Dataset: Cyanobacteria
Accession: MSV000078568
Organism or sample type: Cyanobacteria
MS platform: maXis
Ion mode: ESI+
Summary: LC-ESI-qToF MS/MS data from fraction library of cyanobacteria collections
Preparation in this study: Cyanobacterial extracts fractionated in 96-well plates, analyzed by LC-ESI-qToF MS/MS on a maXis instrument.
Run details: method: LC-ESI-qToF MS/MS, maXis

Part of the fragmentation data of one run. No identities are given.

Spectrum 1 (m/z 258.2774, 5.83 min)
115.0920:4 125.0956:5 133.0991:4 162.1341:5 179.1272:5 179.9965:4 183.1420:4 186.0784:5 197.0173:4 202.9467:5 204.1108:6 214.9187:4 227.0787:5 227.1536:4 238.0520:5 240.2740:5 241.9520:5 254.9276:5 256.1937:5 256.2638:6 256.2959:6 258.2798:100

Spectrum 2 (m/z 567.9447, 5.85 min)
112.0201:12 158.0247:7 171.0225:7 262.0587:6 297.7729:7 305.0281:9 315.0001:7 351.0791:6 359.0354:7 371.1528:9 492.1209:7 495.9915:7 501.1503:7 529.9747:22 531.4160:6 531.9765:18 532.9738:11 533.9686:19 535.9641:7 565.1177:8 565.9536:48 567.9514:100

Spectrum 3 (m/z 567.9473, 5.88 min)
112.0204:17 124.9774:5 140.0545:3 153.9992:4 288.0407:3 308.0605:7 361.0364:4 403.0625:4 436.0363:3 493.9957:4 494.9904:5 495.9955:16 497.0064:4 497.9922:8 529.9748:15 530.9824:5 531.9733:24 532.9753:6 533.9698:10 534.9735:5 565.9547:47 567.9500:100

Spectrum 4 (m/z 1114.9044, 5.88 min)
493.9996:12 495.9977:25 497.9944:9 529.9768:15 530.9790:4 531.9725:36 532.9765:7 533.9718:20 534.9746:7 535.9677:7 565.9521:33 566.9529:11 567.9504:100 568.9547:21 569.9473:77 570.9528:15 571.9448:29 572.9476:6 573.9382:5

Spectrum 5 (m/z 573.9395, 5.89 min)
112.0215:12 214.0458:5 303.9655:5 465.8945:5 495.9895:7 496.9842:7 497.9944:12 498.9927:5 499.7969:5 500.0005:8 533.9665:7 534.9753:5 535.9636:6 536.9644:8 537.9659:5 549.5562:5 554.2734:5 570.9460:16 571.4588:5 571.8854:5 571.9421:100 573.9396:19

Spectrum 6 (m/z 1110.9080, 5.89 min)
494.0021:9 495.9975:11 497.9952:5 529.9752:17 531.9741:24 532.9753:4 533.9705:9 565.9528:48 566.9548:12 567.9504:100 568.9535:21 569.9474:58 570.9503:10 571.9442:13

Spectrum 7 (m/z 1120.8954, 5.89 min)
309.0652:5 310.0597:5 495.9955:24 497.9951:21 498.9961:8 499.9973:11 531.9733:13 533.9727:21 534.9698:11 535.9625:15 536.9610:7 565.9546:6 566.9579:5 567.9512:36 568.9500:14 569.9475:100 570.9476:26 571.9446:83 572.9474:27 573.9386:48 574.9406:9 575.9315:8

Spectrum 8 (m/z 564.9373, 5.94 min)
112.0228:35 179.0822:13 253.0742:10 289.0481:12 308.0566:23 322.9968:9 395.0099:24 397.0099:15 436.0417:12 493.9997:100 494.9991:21 495.9958:90 496.9967:15 511.9666:11 527.9713:11 528.9682:10 529.9775:45 530.9830:18 531.9713:43 532.9742:9 547.4454:9 547.9541:15

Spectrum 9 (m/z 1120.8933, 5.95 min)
494.0033:6 495.9955:21 497.0012:7 497.9941:19 499.9909:10 529.9816:5 531.9741:15 532.9772:5 533.9703:30 534.9726:11 535.9681:16 536.9698:7 565.9551:5 567.9501:37 568.9547:14 569.9478:100 570.9519:34 571.9440:77 572.9481:22 573.9412:34 574.9447:8 575.9449:9

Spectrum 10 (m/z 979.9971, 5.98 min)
112.0240:9 308.0572:9 395.0686:12 431.0431:17 433.0439:18 434.0468:10 435.0413:16 493.9983:14 495.9990:18 496.9984:9 497.9919:12 529.9662:14 531.9781:21 533.9669:22 565.9524:25 566.9516:16 567.9501:100 568.9512:25 569.9467:71 570.9474:24 571.9428:41 573.9334:10

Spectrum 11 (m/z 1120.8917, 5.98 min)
439.0370:7 493.9986:8 495.9977:12 497.0120:8 497.9907:20 498.9949:6 531.9720:15 532.9744:17 533.9689:26 535.9684:13 537.9642:7 565.9515:8 566.9535:7 567.9509:35 568.0115:10 568.9516:24 569.9482:100 570.9500:19 571.9432:58 572.9490:21 573.9406:28 574.9443:6

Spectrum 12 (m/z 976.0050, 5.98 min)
327.0286:9 395.0721:19 397.0685:8 424.8893:12 431.0494:28 433.0399:11 434.0441:10 435.0445:9 493.9981:21 494.9992:9 495.9970:25 497.9911:15 529.9753:22 531.9745:44 533.9696:24 565.9514:56 566.9538:12 567.9520:100 568.9614:15 569.9477:60 570.9631:10 571.9423:17

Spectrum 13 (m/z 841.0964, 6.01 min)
140.0546:6 263.1236:8 273.1037:5 285.1032:15 286.0939:7 332.2002:5 346.1116:5 395.0710:36 396.0774:10 397.0703:26 431.0494:100 432.0497:21 433.0458:97 434.0542:17 435.0431:30 436.0456:13 437.0394:6 466.0753:5 495.9962:6 567.9431:7 569.9446:10 572.0208:5

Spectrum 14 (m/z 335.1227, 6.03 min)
112.0233:4 158.0423:4 177.0979:5 214.9175:5 216.9845:5 223.0035:4 233.0685:6 235.1285:6 253.0054:4 258.0156:5 264.9937:6 277.7772:7 288.1138:4 301.0100:4 325.1291:7 331.6565:5 333.2498:5 335.1251:100

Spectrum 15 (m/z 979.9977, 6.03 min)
395.0729:9 431.0514:7 433.0449:39 435.0443:10 494.0025:14 495.9971:22 497.9911:21 529.9855:12 531.9771:19 532.9763:11 533.9724:23 535.9628:10 565.9547:30 566.9527:10 567.9501:100 568.9553:16 569.9465:75 570.9461:15 571.9455:36 572.9505:5 573.9398:6 574.9481:7

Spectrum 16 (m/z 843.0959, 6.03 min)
263.1210:7 285.1024:21 321.0859:6 395.0747:25 396.0753:9 397.0676:17 398.0781:5 399.0648:11 400.3069:4 431.0493:74 432.0493:17 433.0452:100 434.0465:29 435.0440:31 435.4975:4 437.0428:8 565.9474:6 567.9435:9 568.9473:5 624.6992:4 735.1745:5 745.2560:5

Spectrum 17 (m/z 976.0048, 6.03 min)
395.0703:18 397.0699:9 431.0528:41 432.0522:11 433.0427:19 434.0481:9 435.0416:13 494.0005:20 495.9965:46 497.9919:11 529.9768:15 530.9769:9 531.9732:21 533.9676:20 535.9644:8 565.9523:50 566.9567:13 567.9514:100 568.9511:24 569.9503:97 570.9502:13 571.9431:16

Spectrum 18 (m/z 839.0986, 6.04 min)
110.0605:5 140.0509:8 285.1060:20 289.1382:9 350.2335:6 395.0718:29 396.0757:6 397.0667:21 398.0630:8 399.0656:9 400.9801:5 430.9219:5 431.0469:100 432.0512:22 433.0476:65 434.0469:17 435.0394:12 436.0511:6 560.7491:5 565.9547:13 567.9481:6 571.9404:7

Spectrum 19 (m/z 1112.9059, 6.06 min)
309.0726:5 438.0336:7 493.5292:5 493.9978:16 494.9883:7 495.9916:18 497.9956:10 529.9740:21 530.9745:11 531.9692:30 532.9790:10 533.9731:22 535.9637:7 557.8670:5 565.9505:55 566.9485:14 567.9468:100 568.9545:25 569.9475:61 570.9467:23 571.9462:20 572.9457:5

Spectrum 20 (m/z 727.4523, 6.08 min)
141.0500:8 175.1142:9 176.0319:8 206.9088:8 235.0914:8 262.9225:8 275.0866:8 323.1900:8 335.1298:13 345.0455:8 371.8559:8 452.1822:8 481.1673:8 540.1398:9 568.9444:8 641.3469:8 643.9186:9 660.2257:9 661.7964:10 681.9444:9 723.5389:8 727.4560:100

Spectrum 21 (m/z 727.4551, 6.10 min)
140.0524:3 216.9178:3 226.9452:6 228.9568:3 244.1174:4 284.1116:4 288.9354:3 306.8770:4 317.2049:3 318.9582:4 320.6522:4 363.0222:3 371.9107:3 567.9448:5 570.8130:3 600.4235:4 605.8239:3 620.2162:4 633.5346:3 635.3492:3 641.3680:5 727.4617:100

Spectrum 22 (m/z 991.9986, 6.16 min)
240.0208:10 308.0561:11 447.0457:16 449.0437:14 452.0518:10 493.9965:18 495.9963:26 497.9911:13 529.9744:25 531.9761:22 532.9725:12 533.9668:10 535.9750:12 565.9505:44 566.9460:14 567.9526:100 568.9482:24 569.9468:81 570.9545:17 571.9534:28 572.9592:9 668.9020:10

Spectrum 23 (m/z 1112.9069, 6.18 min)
288.0699:7 308.0587:14 440.0484:8 493.9966:18 496.0005:13 496.9983:8 498.0051:17 529.9743:23 531.9714:48 533.9703:18 536.8575:9 536.9543:7 565.9567:38 566.9565:24 567.8828:8 567.9507:100 568.9531:12 569.9463:69 570.9546:15 571.9447:35 1024.8099:7 1030.4557:6

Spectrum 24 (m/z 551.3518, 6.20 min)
55.0253:10 112.0196:16 124.9753:9 143.0635:64 145.0586:18 151.9993:12 154.0020:10 155.9957:9 189.9758:29 191.9735:27 192.9765:9 199.0895:9 244.1327:9 288.9186:10 351.8628:9 407.9121:12 409.3197:10 449.1792:10 465.2563:10 547.9625:34 548.9622:19 551.3553:100

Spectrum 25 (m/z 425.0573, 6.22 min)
98.0111:6 122.0228:7 129.0141:6 140.0529:100 141.0076:6 142.0463:6 148.0238:6 157.0802:28 169.0425:6 181.0925:6 183.0565:14 193.0869:7 209.1277:7 217.0217:6 228.0358:7 268.9996:6 318.8972:6 376.0475:6 390.0822:7 391.0751:12 399.8566:8 425.0628:28

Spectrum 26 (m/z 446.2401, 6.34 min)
126.0362:7 140.0506:7 151.1145:7 157.1076:10 191.1255:7 289.1408:7 300.2052:6 305.1423:6 313.1761:6 314.8829:6 322.1031:6 323.2220:6 331.2135:6 336.2414:6 360.0506:7 377.2476:7 379.8728:6 401.1678:7 419.1837:8 437.1756:7 439.8093:6 446.2424:100

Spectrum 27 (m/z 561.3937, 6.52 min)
105.0700:10 158.9666:7 255.1684:8 348.1615:8 356.9125:7 358.0637:9 428.8360:8 444.2196:10 463.8389:8 479.4185:10 498.8138:8 504.4208:8 513.8009:8 558.8458:10 559.2943:7 561.3930:100

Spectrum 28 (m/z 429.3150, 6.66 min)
95.9469:7 140.0641:6 157.0776:6 166.0316:6 178.0686:7 184.0411:7 226.9527:22 245.0822:8 258.9872:12 283.1295:7 285.2296:7 289.1518:6 294.1580:6 315.2266:7 317.0524:8 344.8690:6 351.1094:7 354.1850:7 367.2329:7 372.1524:6 405.9814:7 429.3196:100

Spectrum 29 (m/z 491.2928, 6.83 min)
153.0586:4 158.9618:4 169.0459:4 204.1844:4 221.0877:4 235.1345:4 252.8787:4 288.9210:8 305.1048:4 353.9114:4 373.1240:4 379.1790:6 385.8235:4 415.0488:4 424.1801:4 433.3031:4 454.8232:4 456.1143:4 462.1909:4 488.3595:4 489.2797:5 491.2980:100

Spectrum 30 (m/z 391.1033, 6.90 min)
154.0575:10 166.0855:9 211.0376:12 232.1447:8 263.0653:8 263.1621:8 291.1859:8 324.9002:7 329.1860:8 331.2220:8 340.9224:10 348.0919:9 348.3704:8 352.0461:9 363.6823:9 367.2090:11 376.0440:8 376.1212:8 389.1381:7 389.2308:41 389.2682:27 391.1072:100

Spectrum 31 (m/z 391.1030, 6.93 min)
127.9993:8 140.0562:16 149.0211:8 175.9507:8 216.0221:11 218.1009:10 219.1425:8 219.1720:9 220.9407:8 232.8914:10 249.9227:9 279.2423:7 310.9171:8 317.9181:8 347.1906:8 349.1698:8 357.2056:9 371.2206:8 376.2026:9 389.2332:43 389.2657:27 391.1065:100

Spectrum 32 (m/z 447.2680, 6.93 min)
107.9663:6 140.0478:5 194.0538:5 197.0622:7 201.0801:6 219.9888:6 232.0176:6 235.1046:6 236.1187:7 274.1248:5 279.1093:6 283.9711:4 305.1368:4 321.9154:5 346.0791:5 347.1795:5 349.1959:5 377.1412:5 403.7712:10 430.3596:6 443.4247:4 447.2730:100

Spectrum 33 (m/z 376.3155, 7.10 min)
133.0804:8 135.0505:7 156.1390:8 193.0951:6 202.8357:7 220.9336:9 249.2208:8 257.9672:7 257.9959:9 264.9271:7 266.9392:8 267.1603:7 277.0906:9 288.9280:9 307.1378:7 311.1266:6 346.1259:9 366.0840:6 373.2389:8 374.1733:8 374.2672:9 376.3173:100

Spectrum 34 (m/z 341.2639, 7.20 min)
140.0500:7 141.0740:6 160.1334:8 172.8835:7 190.1315:10 202.0010:8 207.1443:7 227.1327:9 230.9516:7 231.1391:7 237.1011:7 238.1073:8 289.1588:9 293.9602:7 297.2140:7 297.8765:7 334.6935:8 339.2432:13 341.2659:100

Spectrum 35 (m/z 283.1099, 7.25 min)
122.1022:90 135.0464:98 136.0587:90 142.0804:75 193.1150:73 209.9837:85 216.9237:77 216.9442:69 233.1373:100 259.7673:83 268.1019:87 268.3022:60 268.3366:75 281.2044:77

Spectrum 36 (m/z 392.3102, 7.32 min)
150.0257:6 177.1270:7 180.0978:6 192.1066:7 206.1462:6 220.1644:10 221.1380:6 221.1747:22 222.1785:11 235.1498:7 236.1574:19 237.1590:6 250.1736:28 263.1199:9 290.2113:6 305.9153:12 374.3002:23 375.3070:10 385.8783:6 390.2737:6 390.3145:7 392.3149:100

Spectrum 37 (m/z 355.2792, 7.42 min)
103.0523:4 114.0928:4 133.1151:5 143.1069:4 162.1366:4 173.0718:3 196.1690:4 211.1937:5 212.2017:3 228.0122:4 231.1330:4 266.2314:4 276.0749:5 285.1961:4 308.8358:4 315.8064:4 333.0244:5 337.1700:4 352.3284:7 353.1520:4 353.2719:7 355.2826:100

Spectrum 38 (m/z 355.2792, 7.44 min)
136.1213:9 177.1297:6 180.9348:8 192.1868:7 197.2099:7 211.0866:7 212.1172:7 213.8714:8 216.0832:8 232.0293:9 261.0420:8 277.1342:7 282.3264:7 288.9247:14 331.3002:10 331.3268:7 335.2979:6 336.0782:6 336.3300:8 352.3186:8 353.3472:8 355.2814:100

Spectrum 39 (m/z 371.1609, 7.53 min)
105.0679:34 122.9587:39 127.9942:34 158.9564:32 202.0172:43 207.9807:43 215.1767:38 221.9818:32 275.1558:36 277.1433:44 279.2777:39 283.1120:32 305.0902:36 305.9211:32 309.2187:46 327.9692:33 329.2138:50 344.2326:35 347.0259:44 369.2646:33 369.2925:64 371.1660:100

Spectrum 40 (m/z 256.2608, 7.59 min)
94.0497:3 103.0824:3 104.9191:3 113.0598:3 131.0883:2 138.8418:3 140.0496:3 142.0492:3 147.0834:3 148.1206:3 172.9223:3 191.1395:3 191.1698:3 202.9845:3 208.0814:3 214.1564:4 231.0085:2 232.0320:3 235.0214:3 237.0867:3 254.0729:3 256.2628:100

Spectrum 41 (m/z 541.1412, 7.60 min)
140.0528:100 141.0577:12 142.0516:8 157.0802:7 183.0569:12 185.0506:11 193.0410:15 211.0913:8 221.0164:11 265.0999:21 283.1087:36 284.1025:8 291.0528:8 426.0548:8 427.0634:12 441.0524:8 459.0724:11 461.0571:9 462.0663:8 507.4920:9 538.2917:8 539.2710:8

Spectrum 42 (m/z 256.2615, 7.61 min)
84.9646:3 102.0144:2 103.0946:3 109.1068:3 135.1165:3 137.0934:3 140.0521:3 141.0950:3 142.0522:3 168.9908:3 177.0554:3 179.1082:2 186.9260:2 189.1609:4 195.9151:4 197.0616:3 217.1109:3 226.1256:2 236.0920:5 237.0802:3 238.1928:3 256.2640:100

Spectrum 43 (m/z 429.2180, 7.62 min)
140.0529:21 157.0790:25 158.0797:11 179.0496:12 208.0798:16 222.1719:13 254.0996:11 297.0989:13 299.1257:13 301.1074:15 302.1052:21 308.1308:21 318.2295:12 323.1273:37 324.1291:14 365.1694:13 397.1943:100 398.1978:14 399.1896:13 404.2261:11 409.0618:12 429.2166:38

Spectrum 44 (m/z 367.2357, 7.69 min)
141.0855:4 155.0715:3 172.1187:4 223.1993:3 237.1035:3 240.9525:3 250.1421:3 250.2113:3 260.9129:5 272.2982:5 274.2259:3 292.8754:3 305.2122:3 310.1235:4 312.1243:4 318.9006:5 325.2120:4 327.1942:4 327.2289:4 328.2430:3 365.1382:6 367.2395:100

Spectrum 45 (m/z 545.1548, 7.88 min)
140.0521:89 140.0830:12 141.0608:20 152.1123:10 157.0768:17 183.0582:27 184.0603:14 235.8494:12 236.0959:18 265.1027:14 283.1111:100 284.1124:16 285.1020:13 285.1258:10 423.0412:10 425.0645:17 427.0561:16 461.0613:14 477.0391:10 543.1643:43 543.3816:16 545.1587:39

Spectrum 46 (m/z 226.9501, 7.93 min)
90.9815:55 97.9929:64 125.0267:44 139.1050:46 140.0525:86 142.1255:47 143.9615:59 143.9988:48 145.9264:55 149.0089:57 151.1127:47 156.9911:52 163.9383:85 168.9472:54 194.1314:100 194.1896:47 195.0975:62 197.1012:58 202.9809:45 210.2202:56 211.2170:46 212.1436:51

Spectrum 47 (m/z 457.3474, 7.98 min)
130.0403:8 140.0571:6 142.0424:7 151.1101:6 155.0174:6 155.0645:7 184.8940:6 249.1051:6 253.8515:6 264.0992:7 319.3777:5 322.9799:7 331.0445:7 336.1149:6 361.9727:6 363.0223:9 372.9784:7 423.1402:7 423.6725:6 443.1686:6 443.3362:8 457.3490:100

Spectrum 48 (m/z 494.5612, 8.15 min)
54.9783:8 158.9698:7 166.0936:6 226.9509:16 228.1570:6 288.9190:18 305.9580:6 309.3334:6 323.2346:6 325.2744:9 326.2973:7 330.1551:6 347.8625:7 351.0507:6 376.7166:7 389.1978:7 404.8601:6 423.1370:7 424.9013:9 425.8103:6 446.8008:7 494.5670:100

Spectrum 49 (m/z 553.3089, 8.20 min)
149.0694:7 150.0647:7 158.0363:5 185.0482:6 202.0574:5 220.9400:7 231.0604:8 243.9495:6 249.0705:7 265.1091:5 311.1694:7 336.8485:6 415.0532:5 437.2311:7 441.1871:7 482.2124:6 518.3275:6 523.1548:6 527.5611:5 551.3126:7 551.3472:8 553.3107:100

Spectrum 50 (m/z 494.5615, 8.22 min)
47.9166:6 135.0509:7 169.1827:8 226.9473:10 241.0923:8 265.1612:9 270.3126:7 288.9226:28 332.0739:7 332.9520:7 356.1544:6 362.8898:7 362.9245:7 373.2159:7 373.7092:6 425.9287:7 430.9130:8 434.2820:7 448.2904:8 469.1309:8 486.7289:7 494.5656:100

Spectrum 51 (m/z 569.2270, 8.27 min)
158.9647:10 205.0846:7 226.9535:8 236.1402:8 257.1698:8 261.1230:8 263.1432:9 265.1420:8 273.1389:7 292.1537:8 294.9340:8 344.7847:7 362.9284:26 363.9329:7 425.2722:7 467.0695:8 481.0735:7 505.2904:7 525.9908:8 531.9823:7 552.3234:7 569.2307:100

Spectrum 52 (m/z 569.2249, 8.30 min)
92.9492:4 99.0455:4 157.1055:4 206.0228:4 216.9176:4 226.9514:7 244.9637:4 249.1300:4 249.1520:4 253.1004:4 276.0848:5 282.1257:4 294.9468:7 322.0254:4 350.1888:4 362.9301:4 363.9287:4 430.9189:10 455.2690:4 462.0541:4 466.1269:4 569.2295:100

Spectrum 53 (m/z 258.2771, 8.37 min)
91.0537:4 98.9191:4 109.1022:5 113.0895:4 119.0863:5 140.0523:5 159.0848:5 161.1345:5 180.0097:4 183.1418:5 197.0282:5 203.0089:5 207.1715:4 214.1013:5 224.1938:4 230.9150:5 232.9290:5 233.0550:6 241.0085:6 256.2706:5 256.3018:7 258.2787:100

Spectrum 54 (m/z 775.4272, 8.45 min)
156.1353:4 244.0703:4 399.2103:100 400.2111:26 400.4696:5 401.2043:22 402.2139:7 561.3988:4 567.9010:5 627.0134:5 734.3212:4

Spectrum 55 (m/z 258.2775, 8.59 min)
97.0671:7 99.9846:7 109.1023:11 144.9579:8 149.0694:8 157.0782:7 175.9003:8 177.0159:9 178.9885:7 180.9829:7 204.8677:9 214.9176:7 217.1904:8 217.8949:9 225.0111:7 233.0582:7 240.2697:8 241.1570:7 256.1490:7 256.2605:15 258.2778:100

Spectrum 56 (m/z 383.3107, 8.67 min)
85.1132:4 107.9763:4 159.1122:4 166.0878:5 172.0076:6 184.8909:4 218.9975:4 270.9536:4 295.1874:6 313.2050:4 325.2148:6 327.0981:4 331.2076:10 343.1299:4 360.2479:4 380.2965:4 380.8593:4 381.2983:18 383.3123:100

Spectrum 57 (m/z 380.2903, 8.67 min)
141.0052:26 145.0990:28 145.9393:28 226.9522:25 265.1735:22 280.1967:22 294.7414:24 295.1988:22 296.1935:25 313.2076:53 314.2093:37 331.2156:40 360.2428:20 365.4523:23 377.2057:30 380.2888:100

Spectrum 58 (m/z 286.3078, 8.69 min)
113.0578:4 145.1304:7 156.0025:5 197.2319:5 207.0811:5 208.0731:6 208.1248:5 220.9353:15 230.1295:5 257.2426:5 284.2942:17 284.3373:4 286.3089:100

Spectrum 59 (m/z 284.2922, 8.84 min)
84.9647:1 95.0861:1 97.0651:2 102.0910:3 107.9827:1 111.9812:1 116.1104:1 118.1371:1 138.0506:2 173.1294:1 196.2414:1 225.0439:1 240.2646:1 240.8572:1 242.2553:1 255.1562:1 265.1803:1 265.2651:2 266.0917:1 268.3001:2 282.2796:2 284.2947:100

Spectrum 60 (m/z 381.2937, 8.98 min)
109.0983:18 133.0874:5 151.1000:7 158.9642:10 192.0985:6 229.1672:6 243.9350:5 252.8722:6 295.1806:6 307.2740:5 311.2461:5 311.9452:6 315.2826:6 324.6803:7 335.9865:6 339.1786:7 343.1382:6 365.3306:6 375.3335:6 378.3545:6 379.2505:7 381.2957:100
